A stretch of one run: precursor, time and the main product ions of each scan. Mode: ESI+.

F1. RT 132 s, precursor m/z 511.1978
184.0751; 550,
185.0674; 300,
455.1254; 999,
455.1458; 940

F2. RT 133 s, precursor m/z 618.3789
88.0772; 214,
88.1118; 646,
119.0834; 207,
129.0593; 53,
133.0682; 40,
237.1610; 71,
263.1277; 150,
307.1111; 122,
397.2151; 138,
498.1263; 52,
531.2786; 999,
558.3525; 82,
558.4655; 164,
559.1599; 438,
616.5090; 86

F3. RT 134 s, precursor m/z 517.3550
133.0638; 334,
134.0680; 46,
223.0543; 98,
237.1387; 70,
279.1057; 242,
303.2312; 92,
349.1691; 98,
349.1817; 311,
350.1770; 409,
350.1998; 49,
353.1890; 50,
397.1682; 53,
405.1158; 258,
405.1315; 239,
457.1848; 268,
461.1905; 999,
461.2238; 57,
500.2394; 192,
517.3523; 165

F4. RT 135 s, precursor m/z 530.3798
86.1020; 30,
119.0860; 77,
133.0673; 17,
157.1063; 14,
177.0908; 31,
185.1022; 15,
197.1017; 20,
201.0861; 28,
201.1036; 15,
217.1121; 16,
243.0987; 23,
245.1178; 48,
261.1538; 26,
319.1598; 26,
341.2962; 13,
347.3123; 71,
363.1898; 34,
379.1917; 196,
427.2814; 52,
471.2741; 95,
471.3038; 296,
485.2069; 31,
485.2345; 56,
513.2585; 57,
530.3734; 999

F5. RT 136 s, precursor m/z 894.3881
546.3555; 88,
594.1616; 110,
616.1720; 54,
633.4443; 63,
638.1580; 596,
656.1677; 32,
894.3957; 999

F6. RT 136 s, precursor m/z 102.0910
58.0670; 112,
60.0472; 999,
60.0842; 180,
74.1000; 85,
102.0935; 978

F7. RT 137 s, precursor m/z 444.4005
100.1121; 98,
121.0688; 43,
315.1833; 78,
391.3575; 999,
399.2509; 158,
427.3068; 186,
427.3884; 109

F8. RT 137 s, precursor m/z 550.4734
119.0849; 277,
120.0878; 60,
133.0637; 65,
184.0729; 134,
237.1637; 75,
309.1318; 82,
399.2095; 49,
413.1915; 79,
533.2853; 999,
550.4769; 49

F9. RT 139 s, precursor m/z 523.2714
59.0630; 129,
104.1127; 57,
403.1942; 75,
463.2269; 360,
523.2753; 999

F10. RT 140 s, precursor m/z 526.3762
86.0982; 9,
104.1086; 34,
105.1098; 14,
125.0015; 11,
184.0739; 133,
185.0753; 61,
186.0770; 39,
341.3059; 7,
343.3167; 13,
449.3005; 8,
508.3698; 101,
509.1847; 11,
524.6978; 8,
526.3785; 999

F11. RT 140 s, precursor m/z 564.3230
100.1127; 48,
220.1219; 151,
223.1480; 110,
225.0734; 29,
235.1472; 313,
237.1633; 43,
281.1140; 38,
313.1342; 69,
331.1443; 524,
422.7919; 34,
465.2070; 35,
465.2348; 25,
523.2036; 45,
564.3290; 999

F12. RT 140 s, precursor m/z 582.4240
184.0733; 101,
506.3573; 63,
524.3709; 999,
582.4226; 122

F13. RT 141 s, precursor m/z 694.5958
83.0894; 15,
100.1125; 157,
184.0742; 34,
407.2656; 11,
435.3454; 23,
577.4837; 22,
579.5385; 278,
595.4855; 12,
634.4445; 89,
636.4323; 20,
636.4542; 13,
694.5981; 999

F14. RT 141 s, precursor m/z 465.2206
119.0835; 66,
131.0864; 69,
197.0730; 64,
220.1216; 266,
223.1490; 158,
223.1637; 102,
235.1482; 999,
237.1639; 221,
299.1163; 52,
331.1493; 868,
405.1870; 91

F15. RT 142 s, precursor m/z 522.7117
88.0778; 69,
100.1143; 184,
104.1084; 300,
124.9979; 41,
184.0709; 999,
468.3939; 757,
487.3907; 488,
504.3524; 83,
504.4078; 331,
504.4316; 83,
506.3583; 332

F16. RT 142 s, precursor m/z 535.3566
104.1067; 95,
475.2925; 45,
490.2942; 92,
490.3192; 229,
506.3671; 47,
524.3753; 498,
535.3553; 999

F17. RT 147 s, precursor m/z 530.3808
104.1065; 19,
161.0196; 23,
341.3097; 44,
347.3058; 27,
379.1875; 28,
427.2837; 95,
471.3042; 407,
530.3797; 999

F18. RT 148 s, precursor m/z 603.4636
321.2105; 999,
434.1580; 84,
603.4645; 683

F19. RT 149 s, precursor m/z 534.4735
83.0888; 16,
100.1136; 134,
119.0851; 27,
120.0902; 63,
121.0928; 9,
133.0912; 19,
239.1581; 17,
431.2579; 9,
433.1417; 9,
439.1452; 14,
534.4751; 999

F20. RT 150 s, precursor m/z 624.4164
59.0633; 221,
88.0777; 14,
100.1160; 15,
104.1074; 19,
184.0725; 71,
369.1396; 28,
479.1913; 32,
506.2797; 41,
520.2545; 25,
526.2758; 25,
562.3276; 29,
564.2487; 46,
564.3485; 55,
624.4164; 999

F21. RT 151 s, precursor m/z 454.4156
89.0619; 154,
90.0655; 149,
100.1127; 82,
133.0857; 322,
134.0892; 71,
135.0900; 95,
239.1493; 331,
240.1508; 988,
241.1579; 900,
279.2343; 68,
391.3582; 424,
394.1490; 324,
401.3338; 82,
413.2772; 166,
419.3535; 501,
437.3760; 999

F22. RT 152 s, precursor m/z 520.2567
321.0234; 251,
377.0915; 999,
377.1224; 194,
433.1575; 375,
479.1932; 44,
503.2370; 907,
503.4168; 202

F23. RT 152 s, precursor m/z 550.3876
104.1044; 25,
119.0866; 116,
120.0886; 62,
133.0649; 34,
134.0693; 30,
184.0733; 140,
263.1266; 30,
264.1309; 34,
399.2112; 52,
412.1812; 27,
532.3677; 43,
533.2806; 539,
550.3818; 999

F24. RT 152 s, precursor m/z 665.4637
83.0871; 29,
100.1124; 336,
184.0683; 50,
219.1703; 33,
321.2068; 20,
322.2144; 20,
345.3040; 21,
581.2285; 36,
637.2924; 19,
637.3166; 28,
638.3126; 94,
659.2957; 38,
665.4580; 999

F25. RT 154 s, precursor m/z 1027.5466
659.2905; 113,
659.3265; 57,
682.3641; 999,
736.4071; 955

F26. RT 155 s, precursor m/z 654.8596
337.0228; 48,
393.0871; 47,
525.1811; 148,
581.2428; 517,
582.2468; 133,
637.3047; 999,
638.3094; 434

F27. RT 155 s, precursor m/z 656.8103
525.1851; 56,
527.1892; 80,
581.2420; 144,
582.2421; 82,
583.2471; 379,
637.3018; 423,
639.3125; 999,
640.3120; 61,
654.3297; 54,
656.8088; 77

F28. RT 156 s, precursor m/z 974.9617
581.2415; 136,
637.3048; 999,
638.3029; 77,
639.3187; 100,
654.3307; 174,
659.2885; 762,
974.9608; 624

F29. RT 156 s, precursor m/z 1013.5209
581.2369; 121,
637.3054; 999,
638.3130; 42,
654.3339; 217,
736.4086; 981,
974.9288; 41,
1013.5208; 270

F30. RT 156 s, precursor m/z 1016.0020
100.1124; 49,
638.3217; 94,
639.3069; 76,
659.2845; 999,
736.4112; 892,
737.4150; 47,
1015.9913; 567

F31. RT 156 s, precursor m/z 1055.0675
100.1130; 46,
736.4078; 999,
737.4133; 472,
1055.0602; 184

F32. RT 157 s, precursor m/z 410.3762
100.1118; 247,
133.0893; 147,
134.0907; 66,
150.0271; 52,
195.1266; 208,
196.1291; 372,
197.1285; 209,
309.2076; 999,
311.1519; 50,
369.2344; 109,
393.3406; 319,
393.3564; 42,
410.3788; 125

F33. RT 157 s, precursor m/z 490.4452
55.0555; 18,
83.0874; 31,
100.1136; 280,
309.2094; 113,
309.2285; 32,
310.2141; 334,
370.2277; 35,
370.2544; 65,
490.4488; 999

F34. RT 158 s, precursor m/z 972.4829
581.2433; 144,
637.3051; 999,
654.3325; 261,
972.4799; 203

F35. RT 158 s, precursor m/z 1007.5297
369.2980; 80,
370.2989; 109,
581.2426; 184,
637.3055; 999,
638.3155; 64,
654.3300; 267,
659.3016; 55,
682.3668; 63,
724.3904; 817,
736.2718; 72,
947.5142; 326

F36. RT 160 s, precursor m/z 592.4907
265.2135; 45,
279.2278; 40,
389.3447; 148,
403.3609; 146,
425.3336; 50,
461.3660; 89,
475.3658; 58,
475.3839; 74,
487.3413; 46,
521.4413; 130,
533.2786; 106,
539.4496; 213,
557.4583; 957,
575.4673; 999,
592.4846; 504

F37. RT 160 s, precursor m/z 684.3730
355.0692; 13,
429.0820; 11,
525.1810; 38,
527.1811; 12,
569.3652; 12,
569.3903; 52,
569.4113; 59,
581.2391; 16,
581.2584; 28,
582.2452; 25,
583.2280; 38,
583.2561; 94,
616.1691; 22,
637.2920; 13,
638.1447; 18,
638.2944; 9,
638.3214; 31,
639.3087; 111,
639.3271; 83,
643.3154; 123,
661.3089; 18,
684.3693; 999

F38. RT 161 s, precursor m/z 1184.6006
397.2021; 65,
531.2730; 999,
548.2999; 64,
637.3063; 219,
654.3308; 72,
1184.5980; 489

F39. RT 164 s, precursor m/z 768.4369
100.1119; 23,
132.1367; 23,
184.0739; 22,
238.1617; 56,
613.2676; 29,
613.2874; 21,
650.1577; 22,
669.2795; 46,
669.3355; 341,
669.3705; 17,
706.2400; 17,
706.3085; 17,
708.1984; 40,
708.2709; 40,
708.2898; 54,
750.4691; 24,
765.9933; 18,
768.4317; 999

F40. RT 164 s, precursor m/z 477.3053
59.0641; 204,
145.1001; 44,
217.1204; 135,
266.1746; 90,
284.0549; 123,
292.1335; 188,
460.1768; 118,
477.3082; 999

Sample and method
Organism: Homo sapiens
Clinical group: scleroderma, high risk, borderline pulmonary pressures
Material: plasma
Treatment: rest
Method: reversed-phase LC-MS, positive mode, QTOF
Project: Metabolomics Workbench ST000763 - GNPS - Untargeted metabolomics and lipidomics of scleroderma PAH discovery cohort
